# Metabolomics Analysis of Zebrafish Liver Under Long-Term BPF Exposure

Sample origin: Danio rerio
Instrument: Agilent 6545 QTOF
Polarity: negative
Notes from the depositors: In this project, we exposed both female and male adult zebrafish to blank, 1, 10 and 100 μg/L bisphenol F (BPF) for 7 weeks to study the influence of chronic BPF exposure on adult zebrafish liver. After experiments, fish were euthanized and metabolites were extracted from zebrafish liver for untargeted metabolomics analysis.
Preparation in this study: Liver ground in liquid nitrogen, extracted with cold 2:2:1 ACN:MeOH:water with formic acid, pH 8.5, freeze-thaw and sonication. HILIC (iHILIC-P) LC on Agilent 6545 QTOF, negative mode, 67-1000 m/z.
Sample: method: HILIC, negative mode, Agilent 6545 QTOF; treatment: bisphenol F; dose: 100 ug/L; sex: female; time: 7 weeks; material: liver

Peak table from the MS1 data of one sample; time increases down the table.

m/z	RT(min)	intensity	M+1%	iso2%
635.1	6.71	3.4e2	-	-
81.0	6.78	2.6e2	-	-
89.0	6.80	3.7e2	-	-
321.1	6.85	4.0e2	-	-
101.0	6.85	3.2e2	-	-
560.9	6.86	3.3e2	-	-
143.0	6.89	2.8e2	-	-
157.1	6.91	3.2e2	-	-
81.0	7.03	3.2e2	-	-
293.2	7.06	2.8e2	-	-
177.0	7.14	3.6e2	-	-
173.0	7.14	3.2e2	-	-
129.0	7.16	3.7e2	-	-
166.1	7.21	3.6e2	-	-
160.0	7.29	2.8e2	-	-
101.1	7.34	2.4e2	-	-
851.2	7.36	3.4e2	-	-
930.2	7.41	3.8e2	-	-
445.0	7.43	3.7e2	-	-
383.1	7.44	3.9e2	-	-
524.0	7.46	4.0e2	-	-
327.0	7.51	2.9e2	-	-
229.0	7.52	3.8e2	-	-
143.1	7.52	3.3e2	-	-
221.0	7.56	3.9e2	-	-
81.0	7.56	3.8e2	-	-
176.9	7.56	3.7e2	-	-
157.1	7.56	3.5e2	-	-
560.9	7.57	3.1e2	-	-
77.0	7.76	3.5e2	-	-
96.0	7.77	2.8e2	-	-
166.1	7.81	3.0e2	-	-
161.0	7.89	3.4e2	-	-
763.2	7.91	3.2e2	-	-
115.1	7.92	3.6e2	-	-
306.1	7.97	3.2e2	-	-
96.0	7.99	3.5e2	-	-
157.1	7.99	3.1e2	-	-
209.0	8.02	3.4e2	-	-
358.9	8.07	3.6e2	-	-
528.0	8.11	2.8e2	-	-
250.0	8.19	3.5e2	-	-
742.1	8.20	3.0e2	-	-
143.1	8.22	2.9e2	-	-
216.9	8.22	2.5e2	-	-
101.1	8.42	2.6e2	-	-
175.0	8.47	3.3e2	-	-
166.1	8.47	3.1e2	-	-
77.0	8.57	3.8e2	-	-
306.1	8.57	3.5e2	-	-
293.2	8.64	3.3e2	-	-
81.0	8.65	3.0e2	-	-
96.0	8.72	3.8e2	-	-
143.1	8.75	2.8e2	-	-
97.0	8.80	4.0e2	-	-
188.9	8.88	3.2e2	-	-
292.8	9.08	3.9e2	-	-
115.1	9.13	3.0e2	-	-
184.9	9.15	3.5e2	-	-
166.9	9.15	3.3e2	-	-
244.9	9.20	3.8e2	-	-
97.0	9.37	3.0e2	-	-
145.1	9.38	3.5e2	-	-
115.1	9.45	3.5e2	-	-
157.1	9.46	2.6e2	-	-
97.0	9.48	3.0e2	-	-
123.9	9.50	2.6e2	-	-
228.9	9.51	2.5e2	-	-
143.1	9.61	3.1e2	-	-
97.0	9.75	3.1e2	-	-
97.0	9.80	3.4e2	-	-
154.9	9.85	3.4e2	-	-
560.9	9.90	3.0e2	-	-
97.0	10.09	3.0e2	-	-
293.2	10.11	3.4e2	-	-
154.9	10.31	3.2e2	-	-
560.9	10.33	3.1e2	-	-
143.1	10.36	3.0e2	-	-
97.0	10.54	3.4e2	-	-
560.9	10.54	2.7e2	-	-
123.9	10.66	3.0e2	-	-
115.1	10.72	2.8e2	-	-
107.9	10.77	2.9e2	-	-
560.9	10.86	2.7e2	-	-
81.0	10.94	2.8e2	-	-
97.0	10.97	3.2e2	-	-
143.1	11.26	2.5e2	-	-
89.0	11.31	2.9e2	-	-
293.2	11.34	2.9e2	-	-
123.9	11.39	2.6e2	-	-
96.0	11.55	2.7e2	-	-
115.1	11.59	3.1e2	-	-
123.9	11.60	2.7e2	-	-
116.9	11.64	3.6e2	-	-
85.0	11.69	2.3e2	-	-
194.9	11.87	2.9e2	-	-
77.0	11.95	3.4e2	-	-
96.0	12.03	3.1e2	-	-
293.2	12.03	2.7e2	-	-
81.0	12.10	2.6e2	-	-
115.1	12.17	2.8e2	-	-
107.9	12.33	3.0e2	-	-
77.0	12.61	3.4e2	-	-
123.9	12.65	2.3e2	-	-
96.0	12.88	2.6e2	-	-
123.9	12.96	2.4e2	-	-
173.0	12.98	2.9e2	-	-
77.0	13.01	3.7e2	-	-
107.9	13.06	2.7e2	-	-
115.1	13.10	3.0e2	-	-
293.2	13.11	2.8e2	-	-
77.0	13.33	2.6e2	-	-
339.9	13.54	2.7e2	-	-
89.0	13.74	3.3e2	-	-
133.0	13.81	3.2e2	-	-
77.0	13.94	2.5e2	-	-
133.0	14.19	3.1e2	-	-
283.3	14.27	3.4e2	-	-
337.9	14.42	2.7e2	-	-
283.3	14.87	3.1e2	-	-
123.9	14.99	3.8e2	-	-
115.1	15.00	2.5e2	-	-
283.3	15.43	3.6e2	-	-
123.9	15.57	3.1e2	-	-
123.9	15.78	3.3e2	-	-
107.9	15.81	2.9e2	-	-
293.2	16.00	3.7e2	-	-
85.0	16.01	2.9e2	-	-
183.0	16.08	3.9e2	-	-
196.0	16.48	3.6e2	-	-
325.0	16.60	3.5e2	-	-
491.0	16.70	3.3e2	-	-
183.0	16.83	3.2e2	-	-
325.0	17.23	3.0e2	-	-
95.0	17.37	3.2e2	-	-
129.0	17.40	3.5e2	-	-
183.0	17.43	2.8e2	-	-
95.0	17.50	3.3e2	-	-
491.0	17.53	3.3e2	-	-
325.0	17.58	3.6e2	-	-
183.0	17.82	3.0e2	-	-
246.0	17.83	3.4e2	-	-
129.0	17.93	2.7e2	-	-
196.0	18.07	3.0e2	-	-
491.0	18.25	3.2e2	-	-
129.0	18.32	3.0e2	-	-
183.0	18.33	3.0e2	-	-
325.0	18.37	2.8e2	-	-
491.0	18.45	3.6e2	-	-
85.0	18.68	3.0e2	-	-
183.0	18.68	2.8e2	-	-
95.0	18.75	3.6e2	-	-
196.0	18.78	3.5e2	-	-
196.0	19.03	3.5e2	-	-
491.0	19.25	3.3e2	-	-
95.0	19.28	3.5e2	-	-
325.0	19.33	3.1e2	-	-
129.0	19.42	3.0e2	-	-
183.0	19.53	3.7e2	-	-
491.0	19.55	3.4e2	-	-
495.0	19.77	3.1e2	-	-
183.0	19.82	3.1e2	-	-
129.0	19.82	2.9e2	-	-
85.0	19.88	3.2e2	-	-
196.0	19.88	3.0e2	-	-
246.0	20.02	3.3e2	-	-
325.0	20.03	2.9e2	-	-
129.0	20.08	3.0e2	-	-
95.0	20.22	3.2e2	-	-
95.0	20.54	3.2e2	-	-
183.0	20.54	2.7e2	-	-
85.0	20.59	3.3e2	-	-
495.0	20.59	3.1e2	-	-
957.0	20.82	2.4e2	-	-
129.0	20.85	3.1e2	-	-
196.0	20.92	3.9e2	-	-
95.0	20.99	3.5e2	-	-
246.0	20.99	3.5e2	-	-
129.0	21.04	3.1e2	-	-
85.0	21.05	2.9e2	-	-
495.0	21.07	2.5e2	-	-
957.0	21.25	2.6e2	-	-
246.0	21.45	3.2e2	-	-
957.0	21.45	2.5e2	-	-
495.0	21.67	2.9e2	-	-
183.0	21.77	2.8e2	-	-
129.0	21.89	3.2e2	-	-
85.0	21.90	3.8e2	-	-
95.0	22.00	3.8e2	-	-
495.0	22.00	2.6e2	-	-
325.0	22.12	3.1e2	-	-
155.0	22.17	2.2e2	-	-
129.0	22.30	3.3e2	-	-
325.0	22.39	2.7e2	-	-
246.0	22.45	3.1e2	-	-
957.0	22.60	2.8e2	-	-
246.0	22.69	3.6e2	-	-
196.0	22.72	2.7e2	-	-
183.0	22.75	3.1e2	-	-
491.0	22.89	3.7e2	-	-
196.0	23.00	3.4e2	-	-
95.0	23.19	3.3e2	-	-
325.0	23.34	3.2e2	-	-
495.0	23.39	3.5e2	-	-
183.0	23.40	2.7e2	-	-
91.0	23.42	2.3e2	-	-
246.0	23.49	2.9e2	-	-
95.0	23.57	3.1e2	-	-
491.0	23.60	3.3e2	-	-
957.0	23.60	2.4e2	-	-
196.0	23.67	3.1e2	-	-
